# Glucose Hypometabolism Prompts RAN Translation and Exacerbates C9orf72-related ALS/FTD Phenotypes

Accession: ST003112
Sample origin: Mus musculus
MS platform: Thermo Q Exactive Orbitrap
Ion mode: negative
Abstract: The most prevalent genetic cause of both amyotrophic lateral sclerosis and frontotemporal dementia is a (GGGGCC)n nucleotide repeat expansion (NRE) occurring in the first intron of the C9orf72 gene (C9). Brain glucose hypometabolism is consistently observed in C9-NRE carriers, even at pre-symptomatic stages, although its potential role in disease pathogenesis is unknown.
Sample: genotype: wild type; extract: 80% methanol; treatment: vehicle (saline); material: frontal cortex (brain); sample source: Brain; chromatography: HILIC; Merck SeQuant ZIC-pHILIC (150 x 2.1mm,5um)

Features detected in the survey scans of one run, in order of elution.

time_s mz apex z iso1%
487 194.905 8.1e4 - -
487 247.057 8.0e4 - -
487 313.096 7.1e4 - -
487 123.056 7.0e4 - -
487 233.978 5.0e4 - -
487 129.030 4.2e4 - -
487 283.034 4.0e4 - -
487 292.945 3.2e4 - -
487 272.883 2.6e4 - -
489 175.024 1.8e5 - -
489 208.934 1.7e5 - -
489 215.089 1.7e5 - -
489 232.924 9.5e4 - -
489 210.931 8.1e4 - -
489 202.026 5.2e4 - -
489 158.910 4.0e4 - -
489 357.125 3.5e4 - -
489 92.975 2.9e4 - -
489 439.128 2.6e4 - -
489 163.003 2.6e4 - -
489 288.021 2.6e4 - -
489 168.066 2.4e4 - -
489 345.079 2.4e4 - -
490 311.098 2.4e5 - -
490 365.153 1.6e5 - -
490 174.992 1.1e5 - -
490 338.117 1.1e5 - -
490 364.087 7.3e4 - -
490 235.039 5.3e4 - -
490 558.213 4.0e4 - -
490 256.095 3.5e4 - -
490 640.216 2.7e4 - -
490 390.981 2.6e4 - -
490 340.923 2.4e4 - -
490 237.950 2.3e4 - -
490 172.025 2.2e4 - -
491 417.146 1.2e5 1 8
491 310.053 7.0e4 - -
491 196.059 5.0e4 - -
491 286.912 4.8e4 - -
491 119.039 4.2e4 - -
491 446.090 3.0e4 - -
491 390.185 2.9e4 - -
491 286.077 2.7e4 - -
491 213.026 2.3e4 - -
491 209.934 2.1e4 - -
492 218.006 6.3e4 - -
492 196.072 5.1e4 - -
492 499.149 3.8e4 - -
492 112.012 2.4e4 - -
492 157.025 2.2e4 - -
492 118.014 1.8e4 - -
493 227.999 1.1e5 - -
493 234.033 6.8e4 - -
493 365.036 5.3e4 - -
493 229.996 3.8e4 - -
493 138.987 3.0e4 - -
493 371.110 2.6e4 - -
493 100.040 2.5e4 - -
493 381.030 2.1e4 - -
493 262.955 1.8e4 - -
495 170.997 1.2e5 - -
495 161.009 6.6e4 - -
495 308.080 5.2e4 - -
495 159.030 4.9e4 - -
495 187.038 4.3e4 - -
495 159.077 4.0e4 - -
495 204.087 3.7e4 - -
495 209.989 2.0e4 - -
495 134.865 2.0e4 - -
495 364.052 2.0e4 - -
495 255.035 1.8e4 - -
495 328.984 1.8e4 - -
496 142.020 1.9e5 - -
496 156.963 1.1e5 - -
496 140.968 7.0e4 - -
496 268.946 6.0e4 - -
496 381.009 4.4e4 - -
496 249.078 3.2e4 - -
496 165.055 2.0e4 - -
497 211.082 1.5e5 - -
497 287.007 9.0e4 - -
497 322.114 7.2e4 - -
497 686.141 6.6e4 - -
497 128.029 5.8e4 - -
497 203.023 5.6e4 - -
497 242.966 2.4e4 - -
497 189.035 2.3e4 - -
497 128.010 2.2e4 - -
497 139.040 2.2e4 - -
497 244.965 2.0e4 - -
498 404.164 4.1e4 - -
498 268.997 3.1e4 - -
498 187.002 2.5e4 - -
498 304.055 1.9e4 - -
498 118.969 1.8e4 - -
500 280.103 8.7e4 - -
500 128.074 6.2e4 - -
500 147.066 5.3e4 - -
500 357.088 4.2e4 - -
500 551.240 3.3e4 - -
500 391.020 2.3e4 - -
500 113.989 2.1e4 - -
500 326.018 2.1e4 - -
500 345.141 1.9e4 - -
501 152.023 2.9e5 - -
501 319.078 1.0e5 1 22
501 108.020 7.8e4 - -
501 292.041 4.4e4 - -
501 150.017 3.6e4 - -
501 149.024 3.3e4 - -
501 315.032 3.1e4 - -
501 149.944 2.9e4 - -
501 337.014 2.5e4 - -
501 133.051 2.4e4 - -
501 232.020 2.1e4 - -
501 374.044 2.0e4 - -
501 126.056 1.8e4 - -
502 303.060 3.0e5 1 12
502 210.038 2.6e5 1 8
502 344.029 7.5e4 - -
502 125.900 6.7e4 - -
502 147.946 6.2e4 - -
502 129.032 5.5e4 - -
502 325.967 4.6e4 - -
502 224.023 4.0e4 - -
502 257.077 2.7e4 - -
502 286.024 2.3e4 - -
502 158.126 2.1e4 - -
502 138.030 1.9e4 - -
503 325.041 1.5e5 1 15
503 151.031 1.1e5 - -
503 279.060 7.1e4 - -
503 349.125 6.4e4 - -
503 343.053 5.5e4 - -
503 176.056 4.5e4 - -
503 177.034 3.7e4 - -
503 303.997 3.7e4 - -
503 311.062 3.6e4 - -
503 112.015 3.4e4 - -
503 271.068 3.4e4 - -
503 476.196 2.7e4 - -
503 151.036 2.5e4 - -
503 96.987 2.1e4 - -
503 234.158 2.0e4 - -
503 111.045 1.8e4 - -
504 151.076 5.9e4 - -
504 215.993 5.5e4 - -
504 379.977 5.2e4 - -
504 189.088 4.0e4 - -
504 489.178 3.1e4 - -
504 163.061 2.7e4 - -
504 158.989 2.6e4 - -
504 116.928 2.1e4 - -
506 407.175 2.9e5 1 12
506 347.154 7.8e4 - -
506 321.051 6.0e4 - -
506 137.986 6.0e4 - -
506 352.124 3.8e4 - -
506 185.045 2.3e4 - -
506 165.030 2.2e4 - -
506 192.066 2.2e4 - -
506 208.028 2.1e4 - -
506 251.041 2.0e4 - -
506 175.061 1.9e4 - -
507 189.004 1.3e5 - -
507 302.999 5.3e4 - -
507 324.991 3.1e4 - -
507 119.001 2.3e4 - -
507 187.108 2.1e4 - -
507 287.122 2.1e4 - -
507 182.013 2.0e4 - -
507 179.014 1.9e4 - -
507 87.045 1.8e4 - -
508 120.038 2.6e5 - -
508 112.023 2.4e4 - -
508 141.055 2.4e4 - -
508 134.865 1.9e4 - -
508 145.087 1.9e4 - -
508 141.012 1.9e4 - -
509 307.043 1.1e5 - -
509 347.036 9.4e4 - -
509 336.898 3.1e4 - -
509 259.059 2.8e4 - -
509 328.974 2.6e4 - -
509 372.115 2.0e4 - -
509 213.026 1.8e4 - -
511 313.931 1.5e5 - -
511 302.122 5.8e4 - -
511 236.953 5.4e4 - -
511 125.900 5.4e4 - -
511 323.037 4.6e4 - -
511 265.030 2.6e4 - -
511 255.012 2.3e4 - -
511 283.043 2.1e4 - -
511 119.070 2.1e4 - -
512 131.010 1.2e5 - -
512 271.105 3.4e4 - -
512 127.897 2.6e4 - -
512 213.013 2.6e4 - -
